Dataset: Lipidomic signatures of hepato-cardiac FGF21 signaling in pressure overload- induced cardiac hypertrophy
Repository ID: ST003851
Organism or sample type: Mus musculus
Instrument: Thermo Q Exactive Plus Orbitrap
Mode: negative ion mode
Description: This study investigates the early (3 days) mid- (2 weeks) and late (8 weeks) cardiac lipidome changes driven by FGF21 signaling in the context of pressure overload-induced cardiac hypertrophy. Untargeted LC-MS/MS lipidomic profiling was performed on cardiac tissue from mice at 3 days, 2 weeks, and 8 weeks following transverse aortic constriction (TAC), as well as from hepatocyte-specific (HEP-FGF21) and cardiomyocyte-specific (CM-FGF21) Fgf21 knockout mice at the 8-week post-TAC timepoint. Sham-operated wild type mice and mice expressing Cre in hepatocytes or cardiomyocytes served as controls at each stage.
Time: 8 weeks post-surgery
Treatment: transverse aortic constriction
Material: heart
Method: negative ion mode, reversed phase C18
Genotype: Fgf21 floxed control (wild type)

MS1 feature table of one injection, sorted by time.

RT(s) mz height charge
274 881.5197 1.4e6 1
274 190.8874 6.7e5 -
275 199.8502 7.2e5 -
276 156.8936 5.1e5 -
277 769.5033 4.8e5 1
278 824.5460 5.5e6 1
281 834.5090 1.4e6 1
282 745.5512 2.2e6 1
282 898.5616 2.2e6 1
283 771.5190 5.4e5 1
284 810.5092 5.1e5 1
285 760.4930 7.8e5 1
285 198.9034 4.1e5 -
288 848.5457 4.6e6 1
289 924.5775 7.8e5 1
290 190.8874 6.1e5 -
291 857.5195 4.6e6 1
291 325.1847 1.1e6 -
293 156.8936 5.3e5 -
293 859.5882 4.5e5 1
295 793.5031 4.9e5 1
295 736.4931 4.9e5 1
296 201.9399 4.2e5 -
297 874.5612 6.1e7 1
297 159.8926 7.6e5 -
297 160.8914 7.1e5 -
297 768.4978 6.5e5 1
297 156.8936 6.4e5 -
297 814.5396 6.2e5 1
297 187.8878 5.4e5 -
297 161.8844 4.8e5 -
299 202.9388 4.6e5 -
300 760.4929 3.8e6 1
300 883.5344 1.4e6 1
300 810.5087 1.4e6 1
301 190.8873 8.1e5 -
301 188.8866 5.3e5 -
301 158.0810 4.4e5 -
302 833.5195 1.5e6 1
303 159.8926 6.0e5 -
303 774.5298 1.1e6 1
304 848.5457 1.5e6 1
305 190.8873 6.2e5 -
306 836.5246 5.9e5 1
308 245.8946 4.3e5 -
308 243.8992 1.2e6 -
308 733.5511 1.0e6 1
308 242.9056 7.2e5 -
308 199.8502 5.2e5 -
308 244.8970 4.8e5 -
308 243.8240 4.5e5 -
310 200.8580 1.4e6 -
310 859.5351 1.4e6 1
311 836.5454 4.3e6 1
311 246.8236 6.6e5 -
311 244.8228 4.6e5 -
312 240.8249 4.3e5 -
313 820.5142 3.3e6 1
316 786.5089 5.6e7 1
317 886.4338 1.8e6 1
317 935.4380 6.6e5 1
317 964.3893 5.4e5 1
318 180.8584 5.3e5 -
318 850.5609 1.0e7 1
319 900.5770 6.4e5 1
319 883.5347 4.8e5 1
321 824.5456 3.0e6 1
321 846.5298 1.2e6 1
322 800.5454 3.2e6 1
322 736.4931 6.0e5 1
322 156.8935 5.5e5 -
322 859.5881 4.9e5 -
323 876.5771 2.5e6 1
324 760.4929 1.0e6 1
324 763.5612 6.6e5 1
325 862.5612 1.4e6 1
326 718.4825 7.2e5 1
327 243.8991 7.4e5 -
327 242.9056 5.8e5 -
327 745.5037 1.1e7 1
329 159.8926 6.5e5 -
331 858.5661 8.0e5 1
331 748.4930 7.3e5 1
332 826.5616 2.4e7 1
332 871.5350 6.0e5 1
332 156.8936 5.6e5 -
332 812.5456 5.5e5 1
332 843.5931 4.7e5 -
334 161.8844 4.4e5 -
336 744.4984 5.4e5 -
339 812.5248 2.7e6 1
340 762.5089 7.5e6 1
340 736.4933 1.3e6 1
340 325.1848 1.1e6 -
341 190.8873 6.3e5 -
342 243.8240 4.8e5 -
343 200.8580 1.4e6 -
343 246.8236 7.1e5 -
343 244.8970 5.1e5 -
343 244.8228 4.9e5 -
343 240.8250 4.3e5 -
343 336.8562 4.1e5 -
343 774.5088 1.9e6 1
343 243.8992 8.5e5 1
343 199.8502 4.5e5 -
344 788.5248 3.6e6 1
344 491.3418 2.2e6 1
344 242.9056 6.2e5 -
346 788.5453 1.4e6 1
350 204.9395 6.2e5 -
350 201.9399 4.2e5 -
351 747.5664 1.3e7 1
352 850.5608 2.0e8 1
352 164.8942 7.8e5 -
352 729.6159 5.4e5 1
352 202.9387 4.9e5 -
352 198.9408 4.4e5 -
353 790.5402 2.2e6 1
353 162.8921 1.9e6 -
353 190.8872 1.6e6 -
353 159.8924 1.4e6 -
353 161.8842 9.5e5 -
353 184.8886 8.7e5 -
353 189.8878 7.1e5 -
353 159.8835 6.0e5 1
353 840.5331 5.5e5 1
354 160.8913 1.3e6 -
354 156.8935 1.1e6 -
354 187.8876 1.1e6 -
354 188.8865 9.8e5 -
354 161.8927 8.3e5 -
354 158.8917 7.6e5 -
354 222.8775 7.5e5 -
354 158.8846 6.6e5 -
354 155.8856 5.6e5 -
355 738.5084 1.4e7 1
355 909.5505 6.9e6 1
355 804.5190 5.3e6 1
355 563.2274 1.6e6 1
355 867.5510 1.4e6 1
355 561.2266 1.2e6 -
355 560.2282 1.2e6 -
355 562.2287 9.7e5 -
355 964.5372 6.5e5 1
355 838.4340 5.9e5 1
356 770.5135 3.6e7 1
356 870.4388 1.9e6 1
356 830.5351 1.5e6 1
356 557.2290 1.0e6 1
356 886.4335 9.3e5 1
356 501.2681 7.2e5 -
356 485.2729 6.8e5 -
356 834.5308 5.1e5 -
361 161.8844 4.6e5 -
362 750.5295 5.9e5 1
363 204.9395 5.3e5 -
363 156.8935 5.2e5 -
364 876.5767 1.4e7 1
364 744.4980 4.4e5 -
365 814.5611 4.2e5 1
369 773.5821 1.0e6 1
370 200.8579 6.8e5 -
372 834.5302 2.2e7 1
372 180.8584 4.5e5 -
372 934.4553 4.3e5 1
373 325.1846 1.0e6 -
373 732.4981 8.1e5 1
374 776.5452 2.0e6 1
375 790.7017 4.5e5 -
377 892.5350 3.8e6 1
380 985.4753 7.7e5 1
380 885.5501 8.7e7 1
380 826.5609 4.9e7 1
380 766.5390 5.4e5 1
380 902.5917 4.4e5 1
381 938.3896 1.2e6 -
381 937.3890 8.8e5 -
382 762.5084 1.8e8 1
382 940.3890 1.5e6 1
382 821.5345 8.8e5 1
383 862.4334 5.3e6 1
383 934.3899 8.6e5 1
384 911.5660 1.5e6 1
384 939.3902 8.5e5 -
386 852.5764 1.8e7 1
386 720.4977 1.6e6 1
386 746.5137 9.8e5 -
387 162.8921 5.1e5 -
390 960.4053 5.1e5 1
391 788.5244 8.2e7 1
391 888.4492 4.2e6 1
391 966.4045 1.2e6 1
391 749.5815 1.2e6 1
391 864.5766 9.6e5 1
391 964.4045 9.4e5 1
391 963.4047 8.0e5 -
391 772.5292 4.4e5 1
393 861.5500 9.1e6 1
393 847.4436 1.7e6 1
395 834.5659 1.8e7 1
